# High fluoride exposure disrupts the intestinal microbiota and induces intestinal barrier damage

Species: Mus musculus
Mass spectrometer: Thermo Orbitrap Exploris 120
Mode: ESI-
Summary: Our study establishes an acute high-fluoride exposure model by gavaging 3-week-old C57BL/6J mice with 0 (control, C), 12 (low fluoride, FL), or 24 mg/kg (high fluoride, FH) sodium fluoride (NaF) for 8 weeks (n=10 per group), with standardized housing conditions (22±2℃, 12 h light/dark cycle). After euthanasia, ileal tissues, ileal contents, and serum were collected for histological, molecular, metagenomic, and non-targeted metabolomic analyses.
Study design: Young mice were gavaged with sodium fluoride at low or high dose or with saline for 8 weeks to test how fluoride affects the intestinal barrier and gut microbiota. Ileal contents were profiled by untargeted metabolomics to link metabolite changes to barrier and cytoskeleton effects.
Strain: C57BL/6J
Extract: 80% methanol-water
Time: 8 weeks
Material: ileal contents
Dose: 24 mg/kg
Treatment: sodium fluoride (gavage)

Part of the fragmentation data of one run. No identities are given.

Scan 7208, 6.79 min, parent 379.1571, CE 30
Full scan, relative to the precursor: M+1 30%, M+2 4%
M/Z|Intensity
363.1480|74
345.1388|47
337.1655|60
319.1576|54
118.9255|94
117.9284|100
116.9283|98
114.9338|60
102.9313|34
101.9332|29
101.9240|49
100.9336|40
100.9257|47
99.9255|51
98.9392|17
86.9370|26
85.9387|22
84.9385|27

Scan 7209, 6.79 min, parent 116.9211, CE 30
M/Z|Intensity
99.9256|100

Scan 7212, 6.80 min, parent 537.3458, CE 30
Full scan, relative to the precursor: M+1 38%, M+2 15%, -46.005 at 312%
M/Z|Intensity
506.4947|5
504.4791|3
434.2630|6
433.2620|100
310.2744|3
309.2805|6
296.2605|3
281.2690|8
280.2643|27
263.2369|6
255.2328|4
254.2480|4
237.2221|14
127.9244|4

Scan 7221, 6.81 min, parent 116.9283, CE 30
M/Z|Intensity
116.9283|100
99.9257|1

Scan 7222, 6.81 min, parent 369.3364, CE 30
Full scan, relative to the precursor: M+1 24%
M/Z|Intensity
369.3359|100
323.3311|11

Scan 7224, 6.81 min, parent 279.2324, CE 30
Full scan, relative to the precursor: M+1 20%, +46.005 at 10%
M/Z|Intensity
279.3124|1
279.2964|1
279.2320|100

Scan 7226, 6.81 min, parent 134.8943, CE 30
M/Z|Intensity
134.8943|100
117.9179|1

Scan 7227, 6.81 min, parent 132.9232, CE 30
M/Z|Intensity
132.9231|44
115.9204|100
100.9334|22

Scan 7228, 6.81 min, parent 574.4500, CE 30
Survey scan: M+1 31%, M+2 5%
M/Z|Intensity
574.4493|100
556.4435|1
223.1338|1
80.9649|1

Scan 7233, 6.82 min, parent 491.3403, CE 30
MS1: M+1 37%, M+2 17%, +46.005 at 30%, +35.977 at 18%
M/Z|Intensity
436.2625|4
435.2613|100
434.2640|19
96.9599|4

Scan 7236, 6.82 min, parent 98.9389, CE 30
M/Z|Intensity
98.9389|100
97.9311|1

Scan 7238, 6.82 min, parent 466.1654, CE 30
M/Z|Intensity
421.1667|5
377.1784|4
96.9599|100

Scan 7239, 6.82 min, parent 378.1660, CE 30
M/Z|Intensity
378.1660|23
361.1465|26
360.1558|3
343.1358|14
335.1675|25
334.1767|3
317.1572|20
116.9282|100
114.9338|16
100.9334|35
99.9255|47
98.9389|5
97.9311|7
84.9385|24
82.9442|4

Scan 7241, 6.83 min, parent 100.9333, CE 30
M/Z|Intensity
100.9333|100
99.9257|1

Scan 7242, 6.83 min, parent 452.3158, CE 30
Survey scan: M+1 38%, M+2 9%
M/Z|Intensity
452.3196|85
408.3263|8
316.2639|6
164.0712|100
147.0448|16
91.0551|17
58.0297|4

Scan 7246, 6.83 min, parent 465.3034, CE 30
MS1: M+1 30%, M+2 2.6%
M/Z|Intensity
465.3029|100
96.9599|7

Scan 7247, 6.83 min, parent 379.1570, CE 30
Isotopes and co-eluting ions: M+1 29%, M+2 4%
M/Z|Intensity
363.1486|74
345.1377|43
337.1665|68
319.1584|54
118.9258|99
117.9285|100
116.9283|92
114.9339|55
102.9314|43
101.9334|34
101.9240|52
100.9336|39
100.9258|46
99.9256|48
98.9389|14
86.9369|32
85.9389|24
84.9385|28

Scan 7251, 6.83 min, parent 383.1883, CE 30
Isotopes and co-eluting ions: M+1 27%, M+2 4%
M/Z|Intensity
383.1882|100
365.1789|3
339.1988|14
321.1881|5
116.9283|34
100.9335|8
99.9258|2
84.9386|8

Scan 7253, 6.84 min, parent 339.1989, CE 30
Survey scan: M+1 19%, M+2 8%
M/Z|Intensity
339.1983|100
163.1123|1

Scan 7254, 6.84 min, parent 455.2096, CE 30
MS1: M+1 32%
M/Z|Intensity
411.3256|4
381.1712|6
365.1781|5
281.2483|7
227.2014|4
172.9544|100
165.0751|4
164.0716|5
154.9438|77
116.9283|73
110.9540|4
100.9334|92
71.0138|7

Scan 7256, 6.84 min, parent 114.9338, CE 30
M/Z|Intensity
114.9338|100
99.9256|4
97.9312|1

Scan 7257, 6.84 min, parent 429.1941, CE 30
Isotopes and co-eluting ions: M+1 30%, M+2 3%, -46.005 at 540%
M/Z|Intensity
172.9544|8
116.9283|3
100.9333|100

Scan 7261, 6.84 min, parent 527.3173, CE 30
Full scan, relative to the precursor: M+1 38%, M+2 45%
M/Z|Intensity
434.2667|4
433.2620|100
403.1779|3
198.8643|5
101.9334|4
100.9334|13

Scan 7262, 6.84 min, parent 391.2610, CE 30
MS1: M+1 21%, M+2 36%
M/Z|Intensity
371.3316|10
355.3206|24
271.9552|9
255.2322|100
202.9289|39
200.8594|12
176.1616|9
158.9393|17
152.9953|15
144.9223|11
130.0873|34
100.9334|22
80.9650|14

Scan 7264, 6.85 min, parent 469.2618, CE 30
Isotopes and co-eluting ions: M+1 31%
M/Z|Intensity
241.2169|4
100.9334|100

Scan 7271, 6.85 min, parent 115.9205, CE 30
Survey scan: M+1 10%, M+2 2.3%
M/Z|Intensity
115.9204|100
99.9256|3

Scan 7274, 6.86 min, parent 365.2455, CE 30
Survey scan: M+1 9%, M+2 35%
M/Z|Intensity
306.0076|50
297.2423|100
226.9977|41
157.1527|48
109.9049|45

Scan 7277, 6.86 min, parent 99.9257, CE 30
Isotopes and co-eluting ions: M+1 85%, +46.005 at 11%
M/Z|Intensity
99.9256|100
83.9310|3

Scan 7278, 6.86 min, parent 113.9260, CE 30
M/Z|Intensity
113.9260|100
97.9313|4
46.0015|1
44.9981|1

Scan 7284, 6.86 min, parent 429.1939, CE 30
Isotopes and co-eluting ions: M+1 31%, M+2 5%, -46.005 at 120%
M/Z|Intensity
383.1769|3
174.9535|7
173.9549|6
172.9540|5
102.9313|65
101.9335|67
100.9334|100

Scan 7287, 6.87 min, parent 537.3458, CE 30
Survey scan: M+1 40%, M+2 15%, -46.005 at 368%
M/Z|Intensity
507.4966|4
506.4915|5
434.2643|5
433.2617|100
281.2676|6
280.2641|24
263.2387|7
255.2303|3
254.2481|4
238.2251|3
237.2216|13
100.9335|3

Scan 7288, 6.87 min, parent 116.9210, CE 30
M/Z|Intensity
99.9256|100

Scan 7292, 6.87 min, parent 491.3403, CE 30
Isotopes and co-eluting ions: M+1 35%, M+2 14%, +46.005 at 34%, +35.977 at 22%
M/Z|Intensity
436.2622|3
435.2613|100
434.2639|20

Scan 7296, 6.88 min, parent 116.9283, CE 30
M/Z|Intensity
116.9283|100
99.9255|2

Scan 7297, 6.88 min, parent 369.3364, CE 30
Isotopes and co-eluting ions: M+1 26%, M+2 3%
M/Z|Intensity
369.3360|100
323.3311|11

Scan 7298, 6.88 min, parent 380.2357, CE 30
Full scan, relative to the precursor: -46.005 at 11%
M/Z|Intensity
362.1486|5
336.1695|5
335.2275|3
334.2299|100
333.2284|10
276.1517|7
275.1502|4
117.9285|7
116.9282|12
100.9336|4
100.9257|3
99.9256|7

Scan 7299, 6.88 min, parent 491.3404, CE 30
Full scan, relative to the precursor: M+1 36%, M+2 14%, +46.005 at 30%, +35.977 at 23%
M/Z|Intensity
436.2627|3
435.2613|100
434.2640|20

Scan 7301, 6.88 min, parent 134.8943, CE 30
M/Z|Intensity
134.9216|1
134.8943|100
134.8674|3

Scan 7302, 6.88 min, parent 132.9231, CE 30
M/Z|Intensity
132.9230|41
115.9204|100
100.9334|23

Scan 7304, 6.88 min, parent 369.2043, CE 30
M/Z|Intensity
323.3309|100

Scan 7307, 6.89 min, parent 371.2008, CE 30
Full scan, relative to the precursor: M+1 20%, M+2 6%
M/Z|Intensity
325.3387|18
324.3344|100
323.3294|8
143.1346|6
100.9333|55
55.0837|5

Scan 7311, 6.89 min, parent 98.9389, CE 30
M/Z|Intensity
98.9389|100
97.9312|1

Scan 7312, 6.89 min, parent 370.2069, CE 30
M/Z|Intensity
370.2098|6
351.3253|4
324.3345|36
323.3311|100

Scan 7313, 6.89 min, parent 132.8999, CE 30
M/Z|Intensity
132.9001|34
116.9205|4
115.9204|100
100.9334|22

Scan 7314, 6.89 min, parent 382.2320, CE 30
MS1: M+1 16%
M/Z|Intensity
339.1985|8
336.2285|100
335.2277|18
334.2302|6
278.1501|9
277.1465|5
116.9284|21
100.9331|5
84.9383|5

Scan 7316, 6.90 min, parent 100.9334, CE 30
M/Z|Intensity
100.9334|100
99.9255|1

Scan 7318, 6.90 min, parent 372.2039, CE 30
M/Z|Intensity
345.1859|100
100.9330|96
60.8961|81

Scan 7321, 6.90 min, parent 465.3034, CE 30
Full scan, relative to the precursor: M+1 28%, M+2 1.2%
M/Z|Intensity
465.3027|100
96.9599|7

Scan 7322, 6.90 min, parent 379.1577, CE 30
M/Z|Intensity
333.2279|100
275.1503|8

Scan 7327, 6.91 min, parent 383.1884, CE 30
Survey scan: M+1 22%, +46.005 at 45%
M/Z|Intensity
383.1883|100
365.1779|3
339.1986|15
337.3458|1
337.2281|13
336.2285|11
335.2272|3
321.1882|5
278.1509|2
116.9283|36
100.9335|7
99.9256|3
84.9386|6

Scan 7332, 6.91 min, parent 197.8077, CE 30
M/Z|Intensity
197.8077|100
162.8388|61
160.8419|27

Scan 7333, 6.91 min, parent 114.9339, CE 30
M/Z|Intensity
114.9338|100
99.9256|11
97.9313|1
71.0137|1
41.9985|1

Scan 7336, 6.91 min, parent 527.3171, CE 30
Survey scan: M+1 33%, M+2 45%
M/Z|Intensity
434.2633|4
433.2619|100
100.9333|7

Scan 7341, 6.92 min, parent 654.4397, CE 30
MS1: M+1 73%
M/Z|Intensity
608.5609|5
410.3629|6
398.3631|7
355.3207|10
267.2325|4
116.9282|100

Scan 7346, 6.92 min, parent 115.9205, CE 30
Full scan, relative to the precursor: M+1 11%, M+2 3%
M/Z|Intensity
115.9204|100
99.9257|3

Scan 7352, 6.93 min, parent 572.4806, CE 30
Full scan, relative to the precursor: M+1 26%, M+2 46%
M/Z|Intensity
555.4401|89
545.4366|47
357.3505|48
279.2330|77
276.1093|46
257.8988|44
223.1346|80
144.1223|44
80.9652|100
65.9075|55

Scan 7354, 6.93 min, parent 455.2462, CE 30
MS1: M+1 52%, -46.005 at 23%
M/Z|Intensity
100.9334|100

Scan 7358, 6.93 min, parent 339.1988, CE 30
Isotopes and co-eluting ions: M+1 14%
M/Z|Intensity
339.1981|100
199.8886|1
199.8495|1
163.1122|1

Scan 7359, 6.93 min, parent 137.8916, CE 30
M/Z|Intensity
137.8915|100
112.8932|1
93.0345|1
91.0013|1

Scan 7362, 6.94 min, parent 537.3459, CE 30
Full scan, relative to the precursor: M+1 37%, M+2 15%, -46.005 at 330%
M/Z|Intensity
441.0638|5
435.2622|100
434.2638|28
281.0529|6
226.0084|5
202.8603|5
182.8422|5
152.9955|6
100.9340|5

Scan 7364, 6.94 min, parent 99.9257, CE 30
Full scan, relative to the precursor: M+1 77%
M/Z|Intensity
99.9256|100
83.9315|2

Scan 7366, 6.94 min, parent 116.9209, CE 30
M/Z|Intensity
99.9256|100

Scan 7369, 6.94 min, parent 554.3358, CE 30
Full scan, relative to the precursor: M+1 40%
M/Z|Intensity
544.2164|3
494.3582|11
327.2326|45
310.2742|7
298.2737|9
283.2416|24
280.2632|4
267.2324|3
255.2335|7
245.0409|4
229.1955|4
227.0328|5
152.9958|13
61.9882|100

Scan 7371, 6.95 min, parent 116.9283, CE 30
M/Z|Intensity
116.9284|100
99.9256|1

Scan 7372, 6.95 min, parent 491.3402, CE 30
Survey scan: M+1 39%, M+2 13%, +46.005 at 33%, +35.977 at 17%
M/Z|Intensity
435.2613|100
434.2641|21

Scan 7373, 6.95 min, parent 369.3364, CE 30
M/Z|Intensity
369.3362|100
323.3311|11

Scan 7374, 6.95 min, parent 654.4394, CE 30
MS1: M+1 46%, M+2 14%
M/Z|Intensity
609.5620|4
608.5564|3
410.3642|7
398.3616|8
356.3247|4
355.3211|16
309.3158|4
267.2324|5
236.9253|4
152.9954|3
117.9284|19
116.9283|100

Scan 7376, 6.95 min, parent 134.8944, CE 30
M/Z|Intensity
134.9214|1
134.8943|100
134.8676|3

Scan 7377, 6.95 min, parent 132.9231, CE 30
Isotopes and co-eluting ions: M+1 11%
M/Z|Intensity
132.9231|42
115.9205|100
100.9334|23

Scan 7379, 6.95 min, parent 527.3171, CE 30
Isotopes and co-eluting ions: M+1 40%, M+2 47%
M/Z|Intensity
499.1611|11
459.7493|12
436.2625|25
435.2636|27
434.2651|100
433.2630|39
378.1459|12
201.8584|12
125.8722|15
100.9340|14

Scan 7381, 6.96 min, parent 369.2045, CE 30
M/Z|Intensity
323.3311|100

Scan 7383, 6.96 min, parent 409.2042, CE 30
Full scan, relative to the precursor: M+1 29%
M/Z|Intensity
409.2041|100
393.2142|2
391.2050|5
373.1833|2
365.2145|13
351.1673|14
350.1721|6
349.1669|2
347.2045|6
243.9839|1
209.1875|1
152.9955|11
116.9283|31
100.9336|7
99.9255|4
84.9385|7

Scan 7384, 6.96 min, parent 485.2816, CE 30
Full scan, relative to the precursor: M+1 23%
M/Z|Intensity
485.2817|100
180.0112|1
82.0402|1
53.9212|4

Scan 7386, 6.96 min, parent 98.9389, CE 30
M/Z|Intensity
98.9389|100
98.9068|1
97.9312|1
